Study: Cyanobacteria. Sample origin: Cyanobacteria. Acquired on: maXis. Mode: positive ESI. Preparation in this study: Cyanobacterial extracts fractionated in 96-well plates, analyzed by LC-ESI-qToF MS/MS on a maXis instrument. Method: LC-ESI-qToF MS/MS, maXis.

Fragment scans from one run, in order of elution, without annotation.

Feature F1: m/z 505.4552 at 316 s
97.112(553) / 109.100(468) / 111.074(458) / 119.083(468) / 123.036(458) / 131.083(447) / 145.103(532) / 163.074(511) / 163.145(468) / 191.182(692) / 214.062(543) / 249.250(734) / 265.212(553) / 297.212(468) / 312.115(468) / 371.310(596) / 380.289(479) / 404.394(468) / 441.248(511) / 469.393(734) / 487.415(1000) / 503.316(468)

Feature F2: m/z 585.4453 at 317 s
189.090(74) / 235.136(81) / 251.207(74) / 279.224(63) / 291.224(78) / 297.242(72) / 313.179(46) / 315.190(1000) / 316.196(166) / 317.197(72) / 325.232(67) / 381.963(71) / 384.219(81) / 415.236(74) / 451.166(79) / 453.067(101) / 467.276(63) / 540.200(67) / 549.387(83) / 583.302(46)

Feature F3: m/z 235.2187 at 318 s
100.055(101) / 107.084(173) / 114.117(101) / 119.083(183) / 121.102(111) / 123.116(187) / 133.098(171) / 135.116(187) / 137.127(196) / 145.098(121) / 151.107(139) / 153.124(203) / 168.099(97) / 185.143(115) / 191.173(119) / 201.085(111) / 205.190(99) / 213.925(111) / 217.194(1000) / 219.200(99) / 221.126(105) / 233.193(137)

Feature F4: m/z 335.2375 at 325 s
99.079(213) / 149.139(205) / 158.113(180) / 165.110(222) / 175.007(209) / 179.963(218) / 185.986(188) / 187.076(222) / 206.137(201) / 221.146(184) / 223.128(213) / 235.084(226) / 258.011(197) / 264.141(184) / 275.192(218) / 290.124(192) / 291.193(205) / 308.874(188) / 317.198(209) / 332.225(180) / 333.199(1000) / 333.289(180)

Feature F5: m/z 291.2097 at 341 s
65.015(182) / 114.004(208) / 119.007(170) / 152.992(195) / 179.136(220) / 180.217(191) / 186.224(191) / 197.969(178) / 205.203(199) / 206.777(178) / 215.132(182) / 220.100(292) / 231.134(208) / 244.076(208) / 253.196(170) / 275.196(1000) / 289.172(521) / 289.206(208)

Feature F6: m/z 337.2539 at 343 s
154.092(50) / 185.037(37) / 198.850(41) / 207.087(49) / 228.010(33) / 234.179(36) / 260.939(38) / 264.957(34) / 267.064(34) / 274.106(35) / 277.173(57) / 289.146(42) / 291.197(38) / 294.200(47) / 318.224(46) / 318.889(36) / 335.175(35) / 335.217(1000)

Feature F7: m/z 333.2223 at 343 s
103.983(766) / 145.019(683) / 160.936(600) / 172.105(800) / 176.113(583) / 183.077(667) / 187.073(667) / 191.025(683) / 217.081(616) / 238.795(733) / 246.159(1000) / 247.171(600) / 251.196(717) / 265.175(717) / 273.016(600) / 291.251(650) / 292.979(733) / 310.198(784) / 313.174(633) / 318.278(700) / 331.142(600) / 331.181(983)

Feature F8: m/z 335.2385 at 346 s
109.102(131) / 117.036(115) / 194.104(126) / 205.155(117) / 207.101(243) / 214.974(126) / 228.936(115) / 234.085(115) / 246.156(215) / 249.169(117) / 265.129(151) / 273.185(137) / 277.965(126) / 278.795(142) / 289.697(115) / 298.294(137) / 299.726(151) / 309.350(115) / 314.225(162) / 317.238(117) / 333.199(1000) / 333.733(352)

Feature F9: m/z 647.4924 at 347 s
150.020(40) / 196.092(43) / 272.918(47) / 277.186(48) / 311.257(59) / 313.167(58) / 319.208(53) / 335.010(45) / 335.218(1000) / 336.219(217) / 337.234(216) / 338.232(57) / 358.151(44) / 363.211(74) / 376.244(45) / 377.182(51) / 377.224(94) / 382.146(48) / 407.880(41) / 562.803(46) / 593.215(46) / 626.369(42)

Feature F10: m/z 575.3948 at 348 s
248.083(83) / 268.118(81) / 273.121(77) / 291.192(1000) / 292.191(166) / 293.193(79) / 307.153(89) / 307.182(91) / 309.202(123) / 313.169(79) / 325.170(147) / 329.182(70) / 337.127(77) / 345.177(83) / 353.259(70) / 403.174(77) / 427.292(98) / 440.147(70) / 496.330(72) / 569.300(81) / 572.333(221) / 573.334(360)

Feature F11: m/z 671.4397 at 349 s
178.003(345) / 211.063(338) / 313.169(958) / 346.169(303) / 351.201(317) / 363.243(310) / 369.116(331) / 401.251(303) / 405.050(310) / 415.227(379) / 479.265(421) / 482.259(359) / 488.107(303) / 513.977(338) / 553.375(303) / 554.101(303) / 599.338(1000) / 599.400(317) / 600.337(552) / 663.850(352) / 668.375(366) / 669.379(490)

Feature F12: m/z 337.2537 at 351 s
155.139(33) / 181.086(33) / 203.096(28) / 229.063(29) / 232.112(28) / 239.044(29) / 239.814(34) / 252.058(29) / 262.039(31) / 263.207(27) / 269.111(38) / 272.168(29) / 275.217(29) / 290.168(31) / 292.158(40) / 293.170(42) / 307.885(33) / 309.238(28) / 327.162(27) / 335.142(45) / 335.168(59) / 335.218(1000)

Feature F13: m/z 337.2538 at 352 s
45.995(75) / 197.050(72) / 211.088(67) / 214.007(64) / 219.100(72) / 223.155(58) / 230.185(56) / 249.137(61) / 258.277(69) / 293.126(62) / 296.687(69) / 335.182(80) / 335.218(1000) / 335.285(75)

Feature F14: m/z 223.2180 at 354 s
107.064(119) / 107.085(137) / 121.106(134) / 122.059(128) / 123.119(160) / 127.112(318) / 139.077(125) / 141.124(122) / 142.970(137) / 153.002(146) / 154.018(128) / 155.142(1000) / 156.146(207) / 157.968(122) / 160.089(160) / 163.089(152) / 181.071(143) / 182.122(125) / 200.969(172) / 203.180(146) / 205.193(122) / 207.176(134)

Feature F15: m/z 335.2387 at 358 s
109.098(42) / 121.099(40) / 145.095(55) / 149.117(49) / 159.143(41) / 163.108(43) / 165.111(54) / 185.939(42) / 191.140(51) / 207.244(43) / 241.131(42) / 249.168(41) / 266.163(46) / 283.048(59) / 288.742(51) / 292.183(41) / 292.750(41) / 297.084(45) / 299.157(64) / 312.723(53) / 324.715(43) / 333.204(1000)

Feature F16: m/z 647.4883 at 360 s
97.063(47) / 204.150(49) / 216.044(48) / 231.031(43) / 232.060(47) / 291.193(83) / 331.174(42) / 333.203(97) / 334.220(43) / 335.217(1000) / 336.222(215) / 337.232(104) / 376.054(48) / 381.232(54) / 381.337(45) / 445.812(51) / 452.219(49) / 471.280(46) / 510.318(42) / 514.274(47) / 635.406(42) / 645.516(44)

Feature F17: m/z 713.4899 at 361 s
245.082(552) / 280.156(597) / 281.189(627) / 331.152(567) / 331.210(537) / 332.178(761) / 333.198(686) / 337.233(522) / 356.134(552) / 389.075(582) / 390.211(612) / 396.912(1000) / 402.243(642) / 417.209(567) / 445.199(552) / 455.136(582) / 502.092(552) / 580.720(776) / 709.492(388) / 710.498(627) / 711.432(418)

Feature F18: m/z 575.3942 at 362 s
162.102(44) / 178.125(37) / 203.051(32) / 261.147(32) / 286.312(36) / 291.191(1000) / 292.196(115) / 293.197(37) / 305.215(33) / 307.091(31) / 307.160(99) / 307.225(32) / 309.200(208) / 310.202(50) / 313.173(48) / 325.165(68) / 325.224(31) / 326.168(37) / 358.678(34) / 435.730(32) / 464.307(33) / 572.335(37)

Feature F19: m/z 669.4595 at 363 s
113.130(376) / 163.102(376) / 209.192(459) / 228.055(413) / 266.114(376) / 313.172(1000) / 314.167(606) / 316.189(449) / 325.160(376) / 343.220(376) / 349.298(459) / 357.188(422) / 385.179(403) / 430.230(413) / 492.249(413) / 543.164(596) / 565.322(394) / 585.349(449) / 603.356(826) / 604.370(394) / 667.359(569) / 667.439(394)

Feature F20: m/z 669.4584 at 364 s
206.157(574) / 215.097(540) / 219.044(574) / 231.094(460) / 290.134(517) / 298.159(448) / 307.143(586) / 313.131(448) / 313.176(885) / 326.151(483) / 337.235(770) / 351.214(724) / 359.244(598) / 361.197(448) / 368.225(448) / 398.140(678) / 399.155(483) / 405.212(770) / 407.182(747) / 438.180(494) / 590.038(460) / 603.360(1000)

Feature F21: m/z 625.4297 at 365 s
101.022(328) / 133.061(385) / 197.133(361) / 217.107(369) / 291.009(336) / 291.192(484) / 313.175(1000) / 316.182(336) / 329.875(328) / 337.233(361) / 357.147(697) / 358.184(336) / 361.195(508) / 361.261(352) / 399.179(344) / 419.253(377) / 434.231(385) / 469.280(516) / 487.184(377) / 555.155(385) / 601.274(336) / 622.270(328)

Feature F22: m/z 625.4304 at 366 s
195.064(469) / 196.129(568) / 265.063(369) / 272.131(469) / 313.168(541) / 314.177(559) / 317.212(414) / 337.230(451) / 350.671(387) / 354.674(469) / 357.202(793) / 361.197(1000) / 375.158(378) / 446.228(369) / 447.296(378) / 469.270(802) / 489.100(397) / 521.374(406) / 522.238(361) / 578.361(369) / 587.385(387) / 622.271(361)

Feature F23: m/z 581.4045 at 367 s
135.117(84) / 250.180(88) / 291.190(268) / 292.193(219) / 293.203(115) / 309.202(120) / 313.170(1000) / 314.179(357) / 316.277(92) / 329.177(86) / 330.189(151) / 363.208(88) / 369.004(86) / 416.258(88) / 440.278(102) / 482.266(90) / 486.112(95) / 508.283(93) / 556.778(88) / 561.374(117) / 579.281(127) / 579.357(90)

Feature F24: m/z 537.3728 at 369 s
190.981(690) / 199.093(862) / 217.060(672) / 217.116(724) / 223.205(827) / 245.122(862) / 277.218(845) / 325.167(741) / 377.220(1000) / 391.254(810) / 402.167(758) / 426.222(741) / 477.084(724) / 478.250(655) / 495.261(690) / 501.308(707) / 521.194(879) / 522.772(724) / 532.258(672) / 533.218(793) / 535.246(655) / 535.299(672)

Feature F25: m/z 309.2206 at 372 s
127.069(63) / 137.131(82) / 167.061(106) / 177.118(69) / 179.065(1000) / 207.094(211) / 208.105(68) / 222.183(62) / 247.166(76) / 249.182(191) / 250.128(69) / 250.181(120) / 261.192(62) / 263.163(83) / 267.195(362) / 291.197(117) / 293.221(83) / 295.224(184) / 305.158(66) / 307.154(74) / 307.185(128) / 307.226(75)

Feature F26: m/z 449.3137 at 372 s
138.851(750) / 142.057(750) / 211.073(603) / 215.085(662) / 243.123(662) / 268.170(514) / 305.239(559) / 306.991(529) / 313.162(500) / 325.163(529) / 335.210(1000) / 336.213(529) / 337.177(647) / 338.171(426) / 381.255(647) / 402.391(544) / 414.279(514) / 416.486(603) / 446.323(632) / 447.299(868) / 447.383(662)

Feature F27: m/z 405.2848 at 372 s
105.071(549) / 135.048(493) / 142.100(719) / 152.955(592) / 156.025(606) / 171.093(733) / 197.130(761) / 219.103(564) / 226.953(634) / 272.125(733) / 291.187(1000) / 309.197(338) / 324.048(662) / 335.220(409) / 336.206(549) / 341.221(493) / 357.225(789) / 382.893(578) / 383.657(620) / 385.167(507) / 399.736(522)

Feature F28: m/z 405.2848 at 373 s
99.044(215) / 109.019(229) / 140.994(234) / 189.109(229) / 229.014(220) / 274.152(262) / 281.150(196) / 291.196(500) / 292.195(336) / 305.824(271) / 328.146(220) / 335.214(374) / 339.223(243) / 343.148(220) / 367.176(262) / 369.150(215) / 385.953(206) / 398.234(201) / 400.174(215) / 401.223(262) / 403.148(234) / 403.248(1000)

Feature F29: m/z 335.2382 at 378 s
100.905(85) / 107.084(92) / 109.929(109) / 132.085(89) / 135.076(144) / 136.123(118) / 139.150(96) / 165.088(107) / 206.126(295) / 223.131(98) / 232.033(116) / 236.098(87) / 250.193(111) / 251.224(103) / 263.155(103) / 269.178(114) / 277.245(94) / 279.949(133) / 292.194(162) / 298.231(89) / 325.161(144) / 333.201(1000)

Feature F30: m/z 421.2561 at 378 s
121.097(923) / 146.974(750) / 156.035(904) / 181.124(808) / 195.020(731) / 199.100(904) / 205.112(789) / 211.102(1000) / 218.240(769) / 221.054(750) / 222.053(827) / 237.069(769) / 240.042(712) / 274.877(789) / 276.202(827) / 278.187(1000) / 288.191(769) / 321.140(981) / 337.191(885) / 337.225(769) / 355.200(827) / 418.288(731)

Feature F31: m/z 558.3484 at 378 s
109.025(50) / 133.100(51) / 133.977(53) / 137.091(52) / 197.113(50) / 249.159(63) / 250.184(60) / 252.130(59) / 282.182(76) / 291.189(1000) / 292.193(220) / 293.202(113) / 313.168(55) / 335.188(55) / 350.146(50) / 355.249(53) / 357.198(58) / 407.224(82) / 422.172(79) / 445.231(172) / 503.177(53) / 541.282(69)

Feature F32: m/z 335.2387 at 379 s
95.081(208) / 206.123(287) / 217.190(203) / 234.151(219) / 255.065(198) / 259.192(187) / 274.211(187) / 290.178(198) / 290.683(208) / 291.169(297) / 292.193(203) / 293.176(182) / 307.228(203) / 317.198(182) / 318.192(203) / 319.194(250) / 322.177(219) / 332.196(250) / 333.202(1000)

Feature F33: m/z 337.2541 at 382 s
67.071(76) / 115.073(51) / 119.020(59) / 135.076(94) / 183.033(59) / 200.862(63) / 202.804(53) / 206.125(89) / 239.927(52) / 247.131(82) / 251.170(60) / 259.205(58) / 274.119(66) / 289.179(69) / 291.135(54) / 291.189(58) / 310.271(52) / 323.252(62) / 333.203(58) / 334.201(71) / 335.153(108) / 335.217(1000)

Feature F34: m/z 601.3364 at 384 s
165.160(302) / 191.096(269) / 192.104(242) / 205.078(264) / 211.067(242) / 253.064(390) / 277.211(231) / 291.188(467) / 303.271(319) / 305.215(231) / 337.241(291) / 342.129(242) / 379.171(632) / 428.217(247) / 437.263(302) / 463.238(357) / 464.249(379) / 470.282(236) / 583.288(1000) / 584.068(242) / 584.290(280) / 599.341(319)

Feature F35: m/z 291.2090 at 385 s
111.120(510) / 151.146(541) / 156.944(418) / 191.099(469) / 193.102(439) / 199.142(459) / 206.140(439) / 217.192(429) / 223.205(480) / 224.104(480) / 240.162(510) / 247.167(704) / 252.143(500) / 253.070(490) / 271.154(459) / 271.243(429) / 275.201(827) / 279.147(561) / 280.146(418) / 281.120(551) / 284.111(439) / 289.178(1000)

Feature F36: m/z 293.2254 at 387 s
119.083(39) / 125.091(26) / 137.097(31) / 144.081(26) / 149.095(21) / 160.128(53) / 163.146(54) / 164.115(28) / 167.082(21) / 179.143(53) / 179.966(21) / 195.010(23) / 237.109(32) / 238.155(24) / 243.300(21) / 249.188(26) / 251.067(22) / 253.111(23) / 277.216(73) / 278.215(28) / 291.154(48) / 291.192(1000)

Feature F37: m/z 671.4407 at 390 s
165.127(303) / 228.184(309) / 288.153(1000) / 315.184(395) / 351.212(303) / 362.238(303) / 365.152(704) / 371.154(784) / 371.970(315) / 372.164(593) / 383.170(309) / 393.213(352) / 398.257(377) / 402.119(303) / 451.165(451) / 515.308(661) / 516.305(549) / 533.306(457) / 584.203(383) / 600.358(636) / 669.362(438) / 669.396(543)

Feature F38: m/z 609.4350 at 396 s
135.055(167) / 184.072(192) / 226.944(159) / 251.079(156) / 251.202(192) / 265.177(156) / 296.142(167) / 309.247(188) / 333.206(359) / 337.229(246) / 338.242(261) / 351.214(178) / 372.174(188) / 389.262(239) / 479.178(174) / 479.234(170) / 547.392(1000) / 548.400(384) / 565.404(254) / 566.113(192) / 589.362(170) / 589.411(188)

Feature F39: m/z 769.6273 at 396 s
132.087(608) / 133.096(622) / 156.105(648) / 161.134(676) / 162.100(743) / 166.041(594) / 226.967(784) / 233.193(757) / 268.212(608) / 285.233(608) / 451.183(798) / 468.214(676) / 481.232(648) / 488.283(635) / 575.432(946) / 576.364(635) / 593.443(1000) / 606.376(594) / 695.301(608) / 751.572(960) / 752.566(716) / 767.421(622)

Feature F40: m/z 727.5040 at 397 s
95.048(574) / 133.096(836) / 181.084(606) / 283.226(836) / 285.236(688) / 287.142(656) / 315.191(590) / 316.189(1000) / 334.129(656) / 340.288(885) / 343.213(590) / 479.243(590) / 480.089(639) / 510.090(590) / 528.408(656) / 556.446(656) / 583.309(623) / 591.326(590) / 609.379(672) / 620.093(606) / 688.375(639) / 701.372(656)

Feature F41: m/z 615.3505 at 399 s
123.045(204) / 145.069(165) / 229.097(204) / 267.082(286) / 308.692(180) / 315.185(479) / 338.100(192) / 349.237(161) / 351.220(271) / 355.132(235) / 393.182(212) / 437.270(424) / 463.244(251) / 463.394(247) / 464.247(267) / 565.267(235) / 570.802(173) / 597.303(1000) / 598.313(659) / 599.313(251) / 613.371(243) / 613.432(216)

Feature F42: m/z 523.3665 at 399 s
105.067(536) / 131.003(474) / 175.073(412) / 237.112(485) / 282.170(1000) / 307.222(433) / 318.174(474) / 364.169(412) / 377.229(454) / 383.250(402) / 386.215(650) / 391.248(773) / 392.250(474) / 427.251(650) / 431.205(423) / 444.222(701) / 447.109(505) / 464.179(464) / 486.279(608) / 507.320(650) / 508.339(423) / 521.292(732)

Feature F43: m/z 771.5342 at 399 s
132.090(443) / 190.077(526) / 230.986(546) / 233.188(474) / 256.189(660) / 259.202(443) / 294.948(588) / 387.218(443) / 403.282(443) / 461.828(443) / 485.819(536) / 541.412(505) / 549.440(453) / 550.290(536) / 559.443(536) / 575.435(1000) / 593.448(536) / 608.461(474) / 678.831(474) / 685.366(453) / 703.883(536) / 769.617(680)

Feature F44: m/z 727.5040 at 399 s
111.113(689) / 161.133(787) / 176.110(934) / 181.979(754) / 196.101(721) / 198.143(672) / 207.104(672) / 243.123(689) / 289.128(705) / 292.162(705) / 315.186(803) / 333.221(951) / 351.217(853) / 363.262(1000) / 372.151(689) / 373.215(738) / 381.194(820) / 382.275(771) / 498.918(689) / 557.818(705) / 578.857(705) / 635.809(721)

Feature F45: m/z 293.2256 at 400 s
107.047(127) / 109.106(53) / 127.112(57) / 137.093(67) / 160.129(60) / 161.133(51) / 204.186(61) / 205.158(547) / 206.164(61) / 219.170(80) / 224.951(53) / 226.948(52) / 231.209(75) / 241.298(71) / 242.097(60) / 247.167(83) / 261.173(58) / 266.069(59) / 274.307(53) / 277.213(91) / 291.191(1000) / 291.264(51)

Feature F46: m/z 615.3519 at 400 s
118.929(86) / 120.082(90) / 143.067(84) / 177.094(84) / 233.150(88) / 268.096(95) / 269.100(103) / 315.186(146) / 321.242(82) / 344.224(103) / 370.405(82) / 407.228(88) / 431.228(82) / 432.229(112) / 437.265(368) / 463.236(366) / 565.280(110) / 566.288(84) / 597.298(1000) / 598.304(646) / 599.314(146) / 613.363(116)

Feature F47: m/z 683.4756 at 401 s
108.090(740) / 145.043(663) / 203.076(688) / 222.047(597) / 260.932(546) / 283.219(585) / 287.145(675) / 309.164(533) / 315.188(610) / 343.172(533) / 366.108(558) / 371.157(818) / 387.244(597) / 424.264(571) / 432.243(571) / 507.127(636) / 509.380(546) / 615.303(883) / 616.315(727) / 637.298(766) / 638.288(1000) / 673.402(571)

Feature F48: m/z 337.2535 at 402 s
100.061(44) / 153.051(55) / 203.119(53) / 228.103(46) / 235.127(56) / 239.037(47) / 253.073(51) / 283.144(55) / 291.126(104) / 293.204(71) / 293.913(53) / 295.168(65) / 299.120(54) / 307.135(75) / 308.129(47) / 316.141(59) / 320.226(46) / 320.258(47) / 321.239(76) / 334.201(61) / 335.125(1000) / 335.217(459)

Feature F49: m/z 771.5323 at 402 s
123.080(515) / 146.981(588) / 147.111(529) / 158.960(544) / 161.131(515) / 205.118(544) / 309.175(662) / 309.240(1000) / 325.233(912) / 327.184(853) / 342.218(529) / 349.238(515) / 379.256(765) / 389.209(588) / 409.179(559) / 439.139(618) / 593.447(603) / 607.425(633) / 609.428(736) / 643.500(544) / 677.980(588) / 694.026(750)

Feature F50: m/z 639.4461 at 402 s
156.075(566) / 171.062(551) / 209.071(580) / 209.154(551) / 227.115(638) / 245.091(624) / 254.906(566) / 287.138(580) / 305.170(696) / 335.123(1000) / 343.217(624) / 347.062(653) / 375.194(682) / 398.110(566) / 414.859(856) / 416.803(827) / 418.190(551) / 439.252(783) / 473.292(566) / 564.154(580) / 622.404(711) / 634.890(566)

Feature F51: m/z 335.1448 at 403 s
99.084(13) / 154.951(14) / 158.963(11) / 163.107(11) / 175.147(12) / 180.985(12) / 205.090(11) / 211.869(13) / 220.934(14) / 246.127(11) / 279.151(13) / 293.951(12) / 301.220(11) / 313.171(15) / 317.263(12) / 322.399(13) / 323.873(11) / 325.168(12) / 329.074(12) / 333.119(13) / 333.163(20) / 333.203(1000)

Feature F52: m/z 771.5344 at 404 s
95.081(611) / 151.078(611) / 221.185(667) / 275.023(819) / 325.239(875) / 335.127(667) / 359.193(1000) / 371.152(611) / 386.196(611) / 445.036(639) / 473.328(625) / 498.881(653) / 508.761(681) / 557.410(681) / 575.430(625) / 583.240(778) / 591.417(958) / 593.438(736) / 709.068(639) / 767.397(750) / 767.689(667) / 768.400(667)

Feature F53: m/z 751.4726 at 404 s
110.063(312) / 256.186(326) / 266.125(319) / 309.200(306) / 319.219(347) / 321.128(326) / 335.123(667) / 336.104(312) / 450.215(326) / 469.281(354) / 477.276(347) / 483.773(375) / 523.351(396) / 541.293(382) / 564.240(340) / 576.398(312) / 580.332(417) / 581.422(312) / 592.361(625) / 636.356(1000) / 638.356(382) / 749.495(430)

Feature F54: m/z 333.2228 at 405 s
102.138(750) / 107.965(922) / 148.035(734) / 151.144(687) / 187.106(734) / 194.121(750) / 198.205(906) / 205.157(1000) / 216.263(703) / 217.195(750) / 218.929(718) / 241.868(797) / 257.044(703) / 262.907(718) / 278.164(718) / 291.703(875) / 310.689(828) / 311.187(718) / 324.389(890) / 330.707(703) / 331.172(906) / 331.218(875)

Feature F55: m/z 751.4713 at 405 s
149.015(367) / 168.104(374) / 217.207(427) / 219.127(420) / 256.187(351) / 257.069(389) / 279.161(397) / 321.239(427) / 333.201(427) / 335.123(588) / 341.232(611) / 413.232(344) / 469.266(481) / 495.282(351) / 523.359(833) / 541.288(496) / 542.292(512) / 580.329(382) / 592.382(1000) / 636.362(1000) / 637.360(970) / 749.369(550)

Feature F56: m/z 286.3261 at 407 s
95.081(727) / 96.942(313) / 123.114(453) / 141.155(293) / 155.108(367) / 161.126(467) / 163.151(300) / 165.122(440) / 170.165(347) / 181.154(320) / 193.168(360) / 209.111(320) / 221.224(607) / 223.244(333) / 225.184(300) / 231.207(673) / 239.237(520) / 249.219(593) / 250.229(287) / 267.226(353) / 268.145(327) / 284.329(1000)

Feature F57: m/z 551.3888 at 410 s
125.093(348) / 127.051(441) / 155.064(390) / 171.062(483) / 180.024(339) / 186.083(543) / 218.078(331) / 243.112(687) / 252.102(348) / 279.180(322) / 388.247(339) / 414.214(348) / 419.200(373) / 426.242(466) / 432.209(339) / 465.239(1000) / 466.246(594) / 483.338(390) / 503.261(331) / 511.322(331) / 529.510(424) / 549.325(449)

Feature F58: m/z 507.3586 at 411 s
138.137(583) / 139.069(569) / 141.050(1000) / 149.034(666) / 171.059(708) / 173.129(597) / 195.067(555) / 201.002(569) / 214.122(681) / 226.949(833) / 261.182(542) / 294.107(542) / 319.227(611) / 356.236(569) / 359.204(542) / 381.179(569) / 384.741(569) / 392.952(736) / 425.725(625) / 477.010(625) / 505.336(681) / 505.456(583)

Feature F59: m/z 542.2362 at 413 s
120.095(283) / 177.107(296) / 184.132(283) / 193.157(296) / 209.108(296) / 233.092(309) / 275.154(316) / 309.192(309) / 331.189(342) / 344.870(309) / 353.183(309) / 371.228(546) / 400.305(329) / 437.234(309) / 446.222(355) / 450.979(401) / 482.182(1000) / 483.124(289) / 484.178(355) / 492.028(316) / 539.155(342) / 540.313(599)

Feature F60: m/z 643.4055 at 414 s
114.004(230) / 157.091(245) / 191.102(255) / 197.063(255) / 239.243(407) / 246.992(235) / 293.036(230) / 308.293(289) / 313.270(319) / 314.280(289) / 320.247(255) / 469.348(863) / 470.361(280) / 471.371(230) / 497.305(1000) / 498.305(701) / 511.173(240) / 581.382(250) / 639.407(417) / 640.410(475) / 640.455(314) / 641.420(294)

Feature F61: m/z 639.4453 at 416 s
115.039(175) / 157.079(179) / 171.098(179) / 184.082(226) / 193.116(191) / 203.091(202) / 211.058(163) / 239.230(163) / 271.152(191) / 313.269(325) / 315.188(186) / 334.184(191) / 351.213(183) / 359.237(163) / 365.941(163) / 426.259(183) / 469.347(1000) / 470.344(266) / 497.302(234) / 523.291(171) / 533.382(262) / 637.392(857)

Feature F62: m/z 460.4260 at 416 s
111.038(270) / 127.035(431) / 142.062(299) / 151.110(230) / 161.095(236) / 161.133(230) / 165.092(224) / 171.062(477) / 199.092(557) / 203.088(224) / 236.145(241) / 268.102(236) / 285.185(236) / 313.269(557) / 314.268(293) / 332.189(241) / 337.156(356) / 354.207(276) / 377.190(1000) / 419.191(253) / 441.324(247) / 442.333(322)

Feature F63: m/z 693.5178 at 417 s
152.087(672) / 170.012(657) / 202.136(612) / 218.952(672) / 231.128(701) / 264.199(567) / 276.043(612) / 307.138(642) / 341.210(657) / 342.214(761) / 353.201(657) / 379.912(701) / 401.226(1000) / 425.844(582) / 432.205(612) / 454.257(567) / 511.142(672) / 524.266(657) / 540.707(791) / 604.147(567) / 614.336(850) / 691.333(701)
